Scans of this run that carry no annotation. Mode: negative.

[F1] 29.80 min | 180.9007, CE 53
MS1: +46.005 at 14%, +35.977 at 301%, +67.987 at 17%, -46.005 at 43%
72.078:20 91.090:25 92.921:100 133.854:26 156.193:22

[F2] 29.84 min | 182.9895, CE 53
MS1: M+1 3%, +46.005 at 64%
68.996:100 112.987:28

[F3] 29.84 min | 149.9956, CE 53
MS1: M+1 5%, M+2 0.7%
55.024:17 91.988:16 91.993:30 106.006:57 149.996:100

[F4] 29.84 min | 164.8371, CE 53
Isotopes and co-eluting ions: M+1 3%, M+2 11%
61.988:61 81.985:15 82.870:14 91.990:21 164.837:100

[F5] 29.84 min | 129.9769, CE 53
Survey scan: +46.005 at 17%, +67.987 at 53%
61.988:100 100.334:3

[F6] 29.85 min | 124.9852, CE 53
53.378:3 61.988:100 63.872:3 66.016:3 69.529:3 84.784:3 100.658:4 116.264:3

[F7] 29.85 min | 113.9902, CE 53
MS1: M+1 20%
52.926:14 68.996:100 69.999:68 91.988:27 91.993:29

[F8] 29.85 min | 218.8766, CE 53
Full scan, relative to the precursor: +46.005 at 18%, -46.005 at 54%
61.988:100 68.996:19 154.949:17 174.172:6

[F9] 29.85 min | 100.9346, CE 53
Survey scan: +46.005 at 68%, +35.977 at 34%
55.370:39 91.991:75 100.935:100

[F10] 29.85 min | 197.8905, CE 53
61.988:100 67.001:3 68.996:18 91.991:9 112.987:7 162.841:8

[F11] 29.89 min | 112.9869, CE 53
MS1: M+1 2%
68.996:100 112.987:4

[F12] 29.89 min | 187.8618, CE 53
61.988:100 141.869:59 159.880:39 187.862:6

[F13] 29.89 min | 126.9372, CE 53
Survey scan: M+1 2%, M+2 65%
54.039:6 82.947:100 91.992:14 107.019:6

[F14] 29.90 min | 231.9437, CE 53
61.988:100 91.992:5 99.927:11

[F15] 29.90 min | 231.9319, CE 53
61.988:100 91.989:5 99.927:11 146.968:4

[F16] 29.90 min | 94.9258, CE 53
56.285:44 57.765:42 58.692:46 80.111:51 83.540:54 94.926:100

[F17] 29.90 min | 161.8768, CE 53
61.988:42 63.921:15 91.993:18 99.927:55 115.922:100 143.867:23

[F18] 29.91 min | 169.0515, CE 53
61.988:76 83.015:100 85.030:49 91.992:56 122.895:91

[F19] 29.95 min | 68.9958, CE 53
60.504:100

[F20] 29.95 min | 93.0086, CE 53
52.942:15 65.015:79 65.999:31 93.010:100

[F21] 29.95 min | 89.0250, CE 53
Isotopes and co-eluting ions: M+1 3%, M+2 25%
53.516:14 63.250:14 78.200:14 89.025:100

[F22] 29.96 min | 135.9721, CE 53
52.761:7 57.428:7 61.988:100 64.170:6 135.972:21

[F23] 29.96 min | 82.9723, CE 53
54.933:87 56.732:90 65.993:100 70.502:96

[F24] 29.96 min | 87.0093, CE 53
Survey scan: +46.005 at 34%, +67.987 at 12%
51.656:40 78.429:53 87.009:100

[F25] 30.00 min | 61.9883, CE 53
61.988:100

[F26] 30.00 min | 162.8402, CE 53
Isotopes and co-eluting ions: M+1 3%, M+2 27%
61.988:100 162.840:36

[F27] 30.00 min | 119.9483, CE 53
61.988:100

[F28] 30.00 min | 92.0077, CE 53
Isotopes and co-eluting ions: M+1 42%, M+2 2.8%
62.314:100 63.668:97

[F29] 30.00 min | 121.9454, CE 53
61.988:100

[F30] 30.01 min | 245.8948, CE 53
61.988:100

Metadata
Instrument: Thermo Q Exactive Orbitrap
Study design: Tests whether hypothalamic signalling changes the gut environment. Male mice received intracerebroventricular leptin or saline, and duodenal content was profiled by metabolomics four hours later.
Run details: run type: blank
Study: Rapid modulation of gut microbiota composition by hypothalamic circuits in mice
